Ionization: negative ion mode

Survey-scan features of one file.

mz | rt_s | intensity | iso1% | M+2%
128.035 | 86 | 3.4e1 | - | -
540.052 | 87 | 4.0e2 | 20 | -
551.017 | 87 | 8.2e1 | - | -
732.081 | 88 | 1.1e2 | - | -
622.982 | 88 | 5.4e1 | - | -
403.942 | 88 | 4.4e1 | - | -
554.024 | 88 | 3.8e1 | - | -
111.007 | 89 | 3.9e2 | 9 | -
191.017 | 89 | 3.8e2 | 8 | -
318.899 | 89 | 3.1e2 | - | -
316.900 | 89 | 2.7e2 | - | -
160.893 | 89 | 1.0e2 | - | -
404.946 | 89 | 9.8e1 | - | -
402.944 | 89 | 9.6e1 | - | -
254.979 | 89 | 7.1e1 | - | -
458.789 | 89 | 4.2e1 | - | -
294.892 | 89 | 3.2e1 | - | -
247.938 | 89 | 2.8e1 | - | -
155.001 | 89 | 2.7e1 | - | -
315.901 | 90 | 2.6e2 | - | -
312.901 | 90 | 2.1e2 | - | -
314.899 | 90 | 1.6e2 | - | -
320.903 | 90 | 1.5e2 | - | -
317.899 | 90 | 1.5e2 | - | -
162.893 | 90 | 1.2e2 | - | -
675.986 | 90 | 7.4e1 | - | -
159.893 | 90 | 7.0e1 | - | -
248.940 | 90 | 6.4e1 | - | -
246.939 | 90 | 6.4e1 | - | -
156.896 | 90 | 6.2e1 | - | -
300.893 | 90 | 5.7e1 | - | -
164.895 | 90 | 5.6e1 | - | -
129.019 | 90 | 5.5e1 | - | -
161.892 | 90 | 4.6e1 | - | -
460.793 | 90 | 4.1e1 | - | -
462.797 | 90 | 3.3e1 | - | -
678.994 | 90 | 2.6e1 | - | -
437.048 | 91 | 9.5e2 | - | -
683.986 | 91 | 3.5e2 | 28 | 53
372.043 | 91 | 2.1e2 | - | -
1121.037 | 91 | 1.6e2 | - | -
913.038 | 91 | 4.2e1 | - | -
461.788 | 91 | 2.7e1 | - | -
438.042 | 92 | 1.0e3 | 20 | -
491.962 | 92 | 7.2e1 | - | -
312.998 | 96 | 1.3e2 | - | -
273.927 | 96 | 5.8e1 | - | -
272.931 | 96 | 3.7e1 | - | -
306.073 | 96 | 2.6e1 | - | -
128.033 | 97 | 3.0e2 | 13 | -
271.928 | 97 | 4.0e1 | - | -
275.927 | 97 | 3.0e1 | - | -
270.923 | 98 | 2.9e1 | - | -
156.893 | 100 | 3.1e1 | - | -
250.946 | 104 | 3.1e1 | - | -
336.059 | 107 | 3.6e2 | - | -
120.998 | 108 | 5.6e1 | - | -
267.056 | 108 | 4.9e1 | - | -
159.896 | 108 | 4.8e1 | - | -
248.938 | 108 | 3.6e1 | - | -
391.931 | 108 | 2.7e1 | - | -
243.062 | 109 | 3.4e2 | - | -
758.130 | 110 | 4.4e1 | - | -
611.144 | 111 | 1.1e3 | 27 | 17
1339.407 | 111 | 1.3e2 | 41 | -
739.034 | 111 | 4.9e1 | - | -
664.057 | 111 | 4.8e1 | - | -
130.088 | 115 | 4.7e1 | - | -
134.046 | 116 | 8.1e1 | - | -
391.104 | 117 | 4.9e1 | - | -
450.054 | 118 | 1.7e3 | - | -
505.972 | 118 | 5.1e1 | - | -
782.207 | 118 | 4.1e1 | - | -
250.942 | 123 | 2.9e1 | - | -
1324.419 | 124 | 9.8e1 | - | -
306.076 | 128 | 2.9e1 | - | -
331.066 | 128 | 2.9e1 | - | -
122.023 | 130 | 3.1e2 | - | -
401.110 | 130 | 1.2e2 | - | -
122.970 | 130 | 6.6e1 | - | -
161.046 | 131 | 4.7e1 | - | -
684.183 | 131 | 4.6e1 | - | -
447.976 | 131 | 4.0e1 | - | -
607.140 | 134 | 5.7e1 | - | -
161.891 | 134 | 3.8e1 | - | -
944.201 | 134 | 2.7e1 | - | -
536.109 | 137 | 3.5e3 | 29 | 19
639.116 | 137 | 1.8e2 | - | -
589.027 | 137 | 1.0e2 | - | -
665.990 | 137 | 9.9e1 | - | -
595.026 | 137 | 6.4e1 | - | -
164.894 | 138 | 3.2e1 | - | -
248.939 | 139 | 3.0e1 | - | -
158.896 | 140 | 2.7e1 | - | -
426.957 | 146 | 7.5e1 | - | -
303.070 | 147 | 4.1e2 | - | -
639.126 | 147 | 8.9e1 | 19 | -
686.145 | 151 | 6.1e1 | - | -
159.894 | 151 | 4.2e1 | - | -
463.044 | 153 | 2.1e3 | 27 | -
479.040 | 153 | 1.7e3 | - | -
477.027 | 153 | 1.2e3 | - | -
461.033 | 153 | 1.4e2 | - | -
845.128 | 153 | 5.8e1 | - | -
859.090 | 153 | 2.7e1 | - | -
250.944 | 154 | 2.8e1 | - | -
667.079 | 155 | 5.3e1 | - | -
714.235 | 155 | 4.4e1 | - | -
708.187 | 157 | 5.9e2 | 31 | -
306.078 | 157 | 7.1e1 | - | -
547.129 | 158 | 1.2e3 | - | -
869.157 | 159 | 3.7e2 | - | -
871.163 | 159 | 1.1e2 | - | -
768.165 | 162 | 9.4e2 | - | -
138.053 | 162 | 4.0e2 | - | -
770.161 | 162 | 2.0e2 | - | -
281.954 | 162 | 1.7e2 | - | -
239.020 | 162 | 8.6e1 | - | -
121.030 | 163 | 6.5e1 | - | -
151.038 | 164 | 2.9e1 | - | -
436.039 | 168 | 6.5e1 | - | -
479.090 | 169 | 1.0e3 | - | -
695.112 | 169 | 7.9e1 | - | -
478.085 | 170 | 1.8e3 | - | -
299.077 | 170 | 4.1e2 | - | -
250.942 | 171 | 2.8e1 | - | -
838.094 | 172 | 2.6e1 | - | -
713.229 | 173 | 8.9e2 | 37 | -
463.049 | 174 | 7.4e1 | - | -
769.156 | 175 | 2.9e1 | - | -
728.154 | 178 | 1.0e2 | - | -
248.939 | 178 | 3.7e1 | - | -
325.092 | 179 | 4.8e1 | - | -
164.894 | 179 | 3.5e1 | - | -
250.939 | 179 | 2.9e1 | - | -
998.205 | 181 | 1.7e2 | - | -
743.239 | 182 | 3.0e2 | - | -
845.160 | 182 | 3.4e1 | - | -
329.091 | 183 | 3.8e1 | - | -
508.096 | 186 | 2.2e3 | - | -
420.046 | 186 | 8.2e2 | - | -
510.099 | 186 | 4.4e2 | - | -
727.209 | 186 | 2.8e1 | - | -
461.028 | 187 | 2.0e2 | 58 | -
469.025 | 187 | 2.0e2 | 39 | -
478.030 | 187 | 2.0e2 | 50 | -
462.036 | 187 | 1.5e2 | - | -
477.022 | 187 | 1.3e2 | - | -
841.106 | 187 | 1.2e2 | - | -
859.104 | 187 | 9.8e1 | - | -
877.119 | 187 | 9.3e1 | - | -
470.030 | 187 | 8.8e1 | - | -
861.105 | 187 | 6.3e1 | - | -
875.097 | 187 | 5.9e1 | 62 | -
846.135 | 187 | 5.5e1 | - | -
981.006 | 187 | 4.9e1 | - | -
645.062 | 187 | 3.7e1 | - | -
996.988 | 187 | 3.3e1 | - | -
259.082 | 188 | 1.7e2 | - | -
661.048 | 188 | 4.6e1 | - | -
1013.003 | 188 | 3.8e1 | - | -
995.006 | 188 | 3.5e1 | - | -
355.103 | 193 | 3.8e2 | - | -
611.903 | 193 | 3.1e1 | - | -
809.136 | 194 | 1.7e3 | 78 | -
808.136 | 194 | 1.5e3 | - | -
387.128 | 194 | 1.3e3 | - | -
737.171 | 194 | 5.7e2 | - | -
482.045 | 194 | 2.3e2 | - | -
377.101 | 194 | 9.7e1 | - | -
573.060 | 194 | 7.6e1 | - | -
544.976 | 194 | 5.7e1 | - | -
151.040 | 194 | 4.5e1 | - | -
873.107 | 194 | 3.5e1 | - | -
471.149 | 195 | 7.5e2 | - | -
487.016 | 195 | 7.4e2 | 22 | -
485.015 | 195 | 5.5e2 | - | -
443.052 | 195 | 1.3e2 | - | -
884.097 | 195 | 7.6e1 | - | -
743.217 | 195 | 3.2e1 | - | -
551.175 | 196 | 6.7e2 | - | -
179.070 | 196 | 2.2e2 | - | -
713.230 | 196 | 1.9e2 | - | -
122.971 | 196 | 8.9e1 | - | -
527.065 | 196 | 3.5e1 | - | -
801.199 | 197 | 4.5e1 | - | -
625.140 | 198 | 1.3e3 | - | -
492.102 | 201 | 4.8e4 | - | -
494.104 | 201 | 3.9e3 | - | -
496.109 | 201 | 4.6e2 | - | -
618.988 | 201 | 1.8e2 | - | -
448.057 | 202 | 2.1e3 | - | -
450.057 | 202 | 3.5e2 | - | -
479.047 | 202 | 2.0e2 | - | -
821.176 | 202 | 1.5e2 | - | -
912.196 | 202 | 7.5e1 | - | -
380.097 | 203 | 6.9e2 | 24 | -
137.025 | 203 | 7.2e1 | - | -
209.082 | 204 | 1.8e2 | - | -
122.969 | 204 | 7.8e1 | - | -
551.176 | 206 | 6.2e1 | - | -
158.892 | 206 | 3.6e1 | - | -
156.896 | 207 | 3.5e1 | - | -
771.203 | 210 | 8.3e2 | - | -
385.077 | 210 | 7.6e2 | - | -
446.115 | 210 | 4.7e2 | - | -
533.164 | 210 | 1.3e2 | 27 | -
135.044 | 210 | 1.1e2 | - | -
917.251 | 210 | 8.9e1 | - | -
903.251 | 210 | 3.0e1 | - | -
769.166 | 210 | 2.9e1 | - | -
519.187 | 211 | 2.9e2 | - | -
727.245 | 211 | 2.7e2 | 41 | -
192.036 | 211 | 2.3e2 | - | -
754.192 | 211 | 1.8e2 | - | -
885.081 | 211 | 1.2e2 | - | -
759.238 | 211 | 1.1e2 | - | -
457.011 | 211 | 8.6e1 | - | -
897.089 | 211 | 6.6e1 | - | -
900.080 | 211 | 6.2e1 | - | -
477.032 | 211 | 6.1e1 | - | -
547.147 | 211 | 3.1e1 | - | -
755.207 | 212 | 1.8e4 | 23 | 7
811.127 | 212 | 3.6e2 | 37 | -
880.081 | 212 | 1.6e2 | - | -
859.131 | 212 | 1.2e2 | - | -
853.167 | 212 | 1.2e2 | - | -
403.124 | 212 | 9.3e1 | - | -
873.131 | 212 | 6.9e1 | 38 | -
151.043 | 212 | 2.8e1 | - | -
609.144 | 214 | 1.9e3 | 31 | 9
695.218 | 215 | 1.1e2 | - | -
162.892 | 215 | 6.7e1 | - | -
164.893 | 215 | 3.3e1 | - | -
721.075 | 216 | 1.0e3 | 37 | -
463.048 | 216 | 1.8e2 | - | -
375.093 | 216 | 1.3e2 | - | -
462.041 | 216 | 1.0e2 | - | -
477.023 | 216 | 2.8e1 | - | -
885.268 | 217 | 1.3e3 | - | -
683.254 | 218 | 1.0e3 | - | -
809.135 | 218 | 1.3e2 | - | -
827.142 | 218 | 7.0e1 | - | -
641.144 | 218 | 6.3e1 | - | -
737.162 | 218 | 5.8e1 | - | -
833.179 | 218 | 4.0e1 | - | -
625.148 | 218 | 3.8e1 | - | -
771.201 | 222 | 2.1e3 | 38 | 13
987.131 | 222 | 3.3e1 | - | -
739.208 | 223 | 3.9e4 | 35 | 6
841.138 | 223 | 6.3e2 | 40 | -
883.103 | 223 | 4.3e2 | 67 | -
795.132 | 223 | 3.2e2 | 30 | -
882.101 | 223 | 3.2e2 | - | -
839.140 | 223 | 3.1e2 | 40 | -
802.204 | 223 | 2.3e2 | - | -
886.103 | 223 | 1.6e2 | - | -
823.170 | 223 | 1.6e2 | - | -
844.140 | 223 | 1.2e2 | - | -
880.111 | 223 | 1.0e2 | - | -
1153.290 | 223 | 7.5e1 | - | -
858.149 | 223 | 7.4e1 | - | -
897.082 | 223 | 4.9e1 | - | -
862.109 | 223 | 4.4e1 | - | -
900.094 | 223 | 4.4e1 | - | -
837.186 | 224 | 6.5e1 | - | -
901.086 | 224 | 2.6e1 | - | -
514.164 | 225 | 1.7e3 | 32 | -
365.143 | 225 | 8.3e2 | - | -
517.169 | 225 | 5.1e1 | - | -
788.164 | 225 | 3.1e1 | - | -
193.049 | 227 | 1.5e2 | - | -
375.142 | 227 | 7.6e1 | - | -
552.183 | 228 | 2.2e2 | - | -
609.107 | 228 | 5.2e1 | - | -
158.896 | 229 | 2.8e1 | - | -
537.198 | 230 | 1.6e2 | - | -
594.156 | 231 | 5.1e2 | 30 | -
581.186 | 231 | 8.6e1 | - | -
231.068 | 232 | 4.4e2 | - | -
403.124 | 232 | 4.2e2 | - | -
711.110 | 233 | 4.4e2 | - | -
1351.240 | 233 | 3.0e2 | - | -
639.123 | 233 | 6.6e1 | - | -
555.021 | 233 | 3.4e1 | - | -
873.166 | 234 | 3.6e3 | 43 | 32
479.062 | 234 | 2.7e3 | - | -
493.063 | 234 | 5.7e2 | - | -
509.059 | 234 | 5.3e2 | - | -
855.155 | 234 | 3.2e2 | - | -
652.130 | 234 | 2.4e2 | - | -
677.126 | 234 | 1.0e2 | - | -
674.602 | 234 | 7.7e1 | - | -
662.125 | 234 | 6.5e1 | - | -
1233.283 | 235 | 4.6e3 | 56 | 29
1231.256 | 235 | 2.3e2 | - | -
481.062 | 235 | 2.3e2 | - | -
1249.271 | 235 | 1.7e2 | 61 | 42
531.007 | 235 | 1.6e2 | - | -
505.051 | 235 | 1.3e2 | - | -
755.203 | 236 | 1.3e4 | 29 | -
389.122 | 236 | 7.6e2 | - | -
1087.220 | 237 | 7.7e2 | 51 | 29
1013.270 | 237 | 1.0e2 | - | -
609.146 | 238 | 4.7e4 | 34 | -
1219.297 | 238 | 3.9e4 | - | -
693.112 | 238 | 2.0e3 | 36 | 13
611.162 | 238 | 2.0e3 | - | -
1217.284 | 238 | 1.2e3 | - | -
707.114 | 238 | 8.5e2 | - | -
607.127 | 238 | 8.4e2 | 46 | -
1275.225 | 238 | 4.0e2 | - | -
753.040 | 238 | 2.8e2 | - | -
709.092 | 238 | 2.8e2 | - | -
623.130 | 238 | 2.4e2 | 51 | -
754.035 | 238 | 2.2e2 | - | -
749.041 | 238 | 1.7e2 | - | -
737.029 | 238 | 1.7e2 | - | -
757.040 | 238 | 1.7e2 | 39 | -
756.043 | 238 | 1.1e2 | - | -
610.726 | 238 | 1.0e2 | - | -
514.165 | 238 | 7.3e1 | - | -
932.269 | 238 | 7.1e1 | - | -
1279.235 | 238 | 5.8e1 | - | -
836.014 | 238 | 5.5e1 | - | -
1091.202 | 238 | 5.2e1 | - | -
626.153 | 238 | 4.7e1 | - | -
831.004 | 238 | 3.5e1 | - | -
765.025 | 238 | 2.7e1 | - | -
711.073 | 239 | 7.8e2 | 29 | 45
735.032 | 239 | 1.4e2 | - | -
734.027 | 239 | 1.4e2 | - | -
1103.224 | 239 | 1.2e2 | - | -
703.049 | 239 | 5.3e1 | - | -
769.021 | 239 | 4.1e1 | - | -
879.328 | 240 | 2.5e2 | 46 | -
355.101 | 240 | 5.7e1 | - | -
755.206 | 243 | 6.3e2 | 36 | -
519.187 | 243 | 1.4e2 | - | -
640.121 | 243 | 1.4e2 | - | -
447.097 | 243 | 6.9e1 | - | -
727.235 | 243 | 5.6e1 | - | -
747.255 | 243 | 3.2e1 | - | -
158.893 | 243 | 3.1e1 | - | -
164.893 | 243 | 3.0e1 | - | -
681.239 | 244 | 2.0e2 | - | -
469.081 | 245 | 7.0e2 | - | -
789.245 | 245 | 1.5e2 | - | -
533.166 | 246 | 2.3e2 | 33 | 14
785.214 | 246 | 1.9e2 | - | -
551.175 | 246 | 1.9e2 | - | -
156.896 | 246 | 4.4e1 | - | -
460.131 | 248 | 6.4e2 | 19 | -
130.086 | 248 | 3.1e2 | - | -
757.225 | 248 | 5.2e1 | - | -
389.125 | 249 | 2.0e2 | - | -
659.121 | 250 | 2.2e3 | - | -
590.151 | 250 | 7.9e2 | - | -
661.125 | 250 | 3.9e2 | - | -
496.077 | 251 | 7.0e2 | - | -
739.211 | 252 | 2.1e4 | 20 | 6
742.228 | 252 | 3.5e2 | - | -
864.092 | 252 | 1.2e2 | - | -
843.135 | 252 | 1.1e2 | - | -
887.117 | 252 | 1.1e2 | - | -
793.128 | 252 | 8.0e1 | - | -
799.140 | 252 | 6.8e1 | - | -
831.107 | 252 | 5.3e1 | - | -
337.046 | 253 | 7.4e1 | - | -
519.175 | 253 | 5.9e1 | - | -
915.280 | 254 | 7.4e2 | - | -
322.094 | 254 | 9.4e1 | - | -
593.151 | 255 | 4.2e4 | 29 | -
1188.317 | 255 | 1.6e3 | 40 | -
695.079 | 255 | 3.6e2 | 34 | 53
737.041 | 255 | 3.3e2 | - | -
736.048 | 255 | 2.7e2 | - | -
738.043 | 255 | 2.6e2 | - | -
733.049 | 255 | 2.1e2 | - | -
693.078 | 255 | 1.5e2 | - | -
607.132 | 255 | 4.3e1 | - | -
819.010 | 255 | 3.4e1 | - | -
178.843 | 255 | 3.1e1 | - | -
755.043 | 255 | 2.9e1 | - | -
514.166 | 256 | 2.2e2 | - | -
742.055 | 256 | 7.0e1 | - | -
581.184 | 257 | 6.2e1 | - | -
767.048 | 258 | 3.0e2 | - | -
766.051 | 258 | 2.7e2 | - | -
478.105 | 258 | 6.0e1 | - | -
661.135 | 258 | 4.8e1 | - | -
749.035 | 258 | 3.0e1 | - | -
158.893 | 258 | 2.8e1 | - | -
623.160 | 259 | 2.8e4 | - | -
624.172 | 259 | 4.3e3 | - | -
1248.339 | 259 | 9.9e2 | - | -
771.087 | 259 | 6.3e2 | - | -
769.057 | 259 | 4.5e2 | - | -
768.055 | 259 | 2.4e2 | - | -
765.058 | 259 | 1.7e2 | - | -
